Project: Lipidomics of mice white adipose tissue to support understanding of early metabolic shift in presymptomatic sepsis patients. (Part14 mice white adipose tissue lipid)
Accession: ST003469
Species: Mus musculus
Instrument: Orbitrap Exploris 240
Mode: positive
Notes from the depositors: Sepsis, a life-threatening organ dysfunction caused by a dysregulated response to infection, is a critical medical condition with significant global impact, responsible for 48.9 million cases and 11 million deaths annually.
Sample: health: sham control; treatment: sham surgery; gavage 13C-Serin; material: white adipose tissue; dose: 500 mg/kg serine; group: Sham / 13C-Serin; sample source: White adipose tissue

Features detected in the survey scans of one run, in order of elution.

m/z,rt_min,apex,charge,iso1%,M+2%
223.078,12.51,4.3e5,-,-,-
1066.137,12.51,3.9e5,-,-,-
1100.266,12.52,2.7e6,1,108,105
299.062,12.52,1.4e6,1,25,-
919.310,12.52,1.3e6,-,-,-
925.327,12.52,1.0e6,-,-,-
758.569,12.52,7.0e5,-,-,-
634.542,12.52,6.3e5,1,43,-
1087.250,12.52,6.2e5,-,-,-
810.598,12.52,5.5e5,-,-,-
787.661,12.52,3.9e5,-,-,-
203.086,12.53,8.7e5,-,-,-
815.213,12.54,2.3e6,-,-,-
892.206,12.54,1.6e6,-,-,-
893.206,12.54,1.5e6,1,78,-
1072.235,12.54,1.4e6,1,102,95
937.346,12.54,1.1e6,1,49,24
933.324,12.54,1.1e6,-,-,-
907.313,12.54,9.7e5,-,-,-
892.150,12.54,7.7e5,1,83,64
1029.177,12.54,4.7e5,-,-,-
918.311,12.54,4.4e5,-,-,-
202.078,12.55,4.0e6,1,13,-
785.654,12.55,2.2e6,1,47,-
1065.135,12.55,4.3e5,-,-,-
1067.132,12.55,4.1e5,1,62,-
818.212,12.57,9.2e5,1,44,-
268.978,12.57,8.9e5,-,-,-
356.070,12.57,6.7e5,-,-,-
357.067,12.57,4.5e5,-,-,-
926.323,12.57,4.4e5,-,-,-
915.230,12.58,9.5e5,-,-,-
1088.251,12.58,4.7e5,1,76,99
308.026,12.58,4.0e5,-,-,-
415.037,12.58,3.9e5,-,-,-
1086.248,12.59,5.7e5,-,-,-
282.905,12.59,3.8e5,-,-,-
913.234,12.61,2.9e6,-,-,-
969.300,12.61,6.4e5,1,49,-
686.573,12.62,7.3e5,-,-,-
